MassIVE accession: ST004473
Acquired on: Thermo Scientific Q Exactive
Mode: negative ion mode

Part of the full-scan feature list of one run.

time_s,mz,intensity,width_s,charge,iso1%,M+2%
192,122.033,2.2e5,53,-,-,-
192,129.006,1.9e5,16,-,-,-
193,116.072,5.1e5,44,-,-,-
193,125.900,1.9e5,10,-,-,-
194,106.041,3.6e5,2,-,-,-
194,94.981,7.1e5,8,-,-,-
194,119.017,4.6e5,15,-,-,-
195,126.905,2.3e5,15,-,-,-
195,179.038,5.2e5,19,-,-,-
195,175.025,2.7e5,9,-,-,-
196,138.020,2.4e5,55,-,-,-
201,265.075,1.9e5,14,-,-,-
202,71.014,1.4e6,12,-,-,-
202,123.949,4.8e5,6,-,-,-
202,125.946,4.6e5,6,-,-,-
202,356.983,4.5e5,5,-,-,-
202,462.990,4.4e5,7,-,-,-
202,354.986,4.2e5,5,-,-,-
202,328.485,3.8e5,5,-,-,-
202,299.986,2.9e5,7,-,-,-
202,106.923,2.8e5,6,-,-,-
202,327.486,2.1e5,5,-,-,-
202,358.980,1.9e5,6,-,-,-
202,87.973,1.4e6,6,-,-,-
202,197.973,1.3e6,7,-,-,-
202,89.970,1.0e6,6,-,-,-
202,144.970,9.2e5,7,-,-,-
202,74.940,4.2e5,8,-,-,-
202,355.985,3.9e5,5,-,-,-
202,108.920,3.2e5,6,-,-,-
202,329.483,4.7e5,5,-,-,-
202,246.983,3.6e5,7,-,-,-
202,305.977,2.0e5,7,-,-,-
203,301.983,6.2e5,6,-,-,-
203,248.980,5.9e5,7,-,-,-
203,303.980,5.0e5,7,-,-,-
203,330.482,4.1e5,5,-,-,-
203,250.977,3.6e5,7,-,-,-
203,464.987,3.4e5,6,1,24,42
203,460.993,3.1e5,7,-,-,-
203,199.970,3.0e5,7,-,-,-
203,409.987,2.8e5,5,-,-,-
203,331.480,2.3e5,5,-,-,-
203,357.982,2.2e5,5,-,-,-
203,407.989,2.0e5,5,-,-,-
203,461.991,1.9e5,4,-,-,-
204,330.919,2.5e5,13,-,-,-
205,106.041,3.0e5,5,-,-,-
205,208.935,5.0e5,7,-,-,-
205,210.932,2.1e5,6,-,-,-
205,198.954,2.0e5,12,-,-,-
206,159.066,2.3e5,2,-,-,-
208,87.045,2.9e5,56,-,-,-
209,94.981,5.1e5,9,-,-,-
211,119.947,1.9e5,19,-,-,-
213,155.062,2.0e5,31,-,-,-
215,186.104,2.1e5,42,-,-,-
215,144.046,1.1e6,37,-,-,-
216,159.064,1.3e6,28,-,-,-
217,303.233,9.3e5,11,-,-,-
217,327.233,4.5e5,11,1,24,-
217,396.349,2.8e5,28,-,-,-
218,130.066,1.8e5,28,-,-,-
218,297.153,5.8e5,27,-,-,-
218,135.045,3.2e5,38,-,-,-
218,304.237,2.0e5,12,-,-,-
219,98.949,7.2e5,25,-,-,-
219,115.921,2.4e5,26,-,-,-
219,421.227,2.2e5,26,-,-,-
220,325.185,1.0e6,26,-,-,-
220,339.200,6.8e5,26,1,19,7
220,367.244,6.0e5,19,1,23,-
220,265.148,4.6e5,25,1,16,-
220,394.281,3.1e5,19,-,-,-
221,311.169,1.1e6,28,1,18,-
221,280.237,3.1e5,12,-,-,-
221,279.615,2.2e5,15,-,-,-
221,248.080,6.1e5,15,2,29,-
221,126.905,4.3e5,34,-,-,-
221,83.025,2.0e5,15,-,-,-
222,279.233,1.6e6,11,-,-,-
222,282.252,3.7e5,12,-,-,-
222,372.304,3.1e5,22,-,-,-
222,393.278,1.2e6,19,-,-,-
222,319.241,6.4e5,10,1,20,32
222,395.275,3.9e5,18,-,-,-
222,326.188,1.9e5,25,-,-,-
224,323.091,2.7e5,21,1,16,36
224,269.249,4.5e5,13,1,20,-
225,106.041,3.3e5,1,-,-,-
225,769.503,3.2e5,12,1,52,21
227,253.218,7.0e5,12,1,17,-
227,291.210,3.5e5,11,1,18,-
227,116.929,3.9e5,26,-,-,-
228,116.004,2.9e5,38,-,-,-
228,208.986,2.9e5,20,-,-,-
230,227.202,1.0e6,9,1,16,-
230,241.218,6.3e5,10,1,16,-
231,255.197,5.5e5,10,1,18,-
232,224.008,1.9e5,35,-,-,-
233,245.067,3.2e5,20,-,-,-
233,106.041,2.8e5,2,-,-,-
234,223.997,1.2e6,10,1,8,-
234,329.153,4.4e5,8,1,20,-
234,297.244,2.8e5,11,-,-,-
234,118.001,2.2e5,35,-,-,-
234,100.946,2.0e5,25,-,-,-
234,293.176,1.0e6,9,-,-,-
234,199.171,9.4e5,8,-,-,-
234,171.030,2.9e5,12,-,-,-
234,215.056,3.6e5,19,-,-,-
235,225.994,4.0e5,10,-,-,-
235,224.981,3.5e5,10,-,-,-
236,341.234,2.1e5,13,1,24,-
236,185.155,2.2e5,8,-,-,-
236,289.130,8.8e5,11,1,14,-
236,269.213,6.1e5,8,1,17,-
236,253.085,3.4e5,20,-,-,-
236,277.130,3.3e5,14,-,-,-
237,299.078,3.9e5,9,-,-,-
237,159.030,3.7e5,13,-,-,-
237,243.160,3.7e5,10,1,15,-
238,171.139,8.4e5,7,1,13,-
238,148.041,2.3e5,19,-,-,-
238,172.041,2.0e5,8,-,-,-
238,217.108,4.6e5,9,-,-,-
239,299.260,3.3e5,7,1,19,-
239,250.001,2.4e5,10,-,-,-
239,241.181,2.8e5,7,-,-,-
239,177.041,9.4e5,8,1,7,34
239,201.041,3.6e5,8,-,-,-
239,237.017,2.2e5,6,-,-,-
240,512.269,9.0e5,5,-,-,-
240,422.163,2.9e5,4,-,-,-
240,297.099,2.8e5,9,-,-,-
240,311.223,2.3e5,6,-,-,-
240,555.273,4.1e5,5,1,30,-
241,513.272,2.8e5,6,-,-,-
241,259.083,7.9e5,9,1,14,-
241,163.077,5.2e5,5,-,-,-
241,333.092,3.3e5,5,-,-,-
241,189.041,3.2e5,20,-,-,-
241,271.228,3.1e5,5,-,-,-
241,329.125,2.3e5,8,-,-,-
241,295.059,2.1e5,7,-,-,-
241,281.104,1.8e5,7,-,-,-
241,167.035,1.5e6,6,1,9,-
241,255.088,1.5e6,8,1,14,-
241,241.073,1.3e6,4,1,14,-
241,113.061,5.7e5,8,-,-,-
241,273.098,5.4e5,22,-,-,-
241,112.986,5.2e5,60,-,-,-
241,343.177,5.2e5,5,-,-,-
241,313.203,4.9e5,5,-,-,-
241,243.088,4.7e5,12,-,-,-
241,152.996,4.4e5,7,-,-,-
241,141.056,4.3e5,6,-,-,-
241,159.103,4.3e5,5,-,-,-
241,329.161,4.1e5,5,-,-,-
241,149.061,4.1e5,5,-,-,-
241,287.150,4.0e5,5,-,-,-
241,285.098,3.7e5,8,-,-,-
241,327.146,3.7e5,4,-,-,-
241,764.524,2.6e5,5,-,-,-
241,355.213,2.4e5,4,-,-,-
241,153.056,2.4e5,7,-,-,-
241,193.051,2.2e5,6,-,-,-
241,167.071,2.1e5,8,-,-,-
241,289.093,2.0e5,14,-,-,-
241,311.115,1.9e5,7,-,-,-
242,271.119,1.3e6,5,1,14,-
242,255.161,1.3e6,4,1,14,-
242,253.145,9.5e5,5,1,18,-
242,269.176,7.5e5,4,-,-,-
242,202.091,6.2e5,5,-,-,-
242,229.145,6.1e5,15,-,-,-
242,287.114,6.0e5,10,-,-,-
242,269.104,6.0e5,6,-,-,-
242,185.046,5.6e5,11,-,-,-
242,359.172,5.2e5,5,-,-,-
242,287.187,4.7e5,4,-,-,-
242,283.192,4.2e5,6,-,-,-
242,341.197,4.1e5,5,-,-,-
242,99.045,4.1e5,10,-,-,-
242,169.051,3.8e5,11,-,-,-
242,299.114,3.8e5,10,-,-,-
242,131.071,3.7e5,5,-,-,-
242,309.112,3.5e5,9,-,-,-
242,357.193,3.4e5,5,-,-,-
242,337.107,3.3e5,4,-,-,-
242,327.182,3.3e5,5,-,-,-
242,271.083,3.3e5,10,-,-,-
242,331.141,3.2e5,7,-,-,-
242,325.203,3.0e5,5,-,-,-
242,203.056,2.7e5,11,-,-,-
242,267.124,2.6e5,4,-,-,-
242,313.239,2.5e5,4,-,-,-
242,197.118,2.4e5,4,-,-,-
242,381.133,2.3e5,15,-,-,-
242,301.202,2.2e5,5,-,-,-
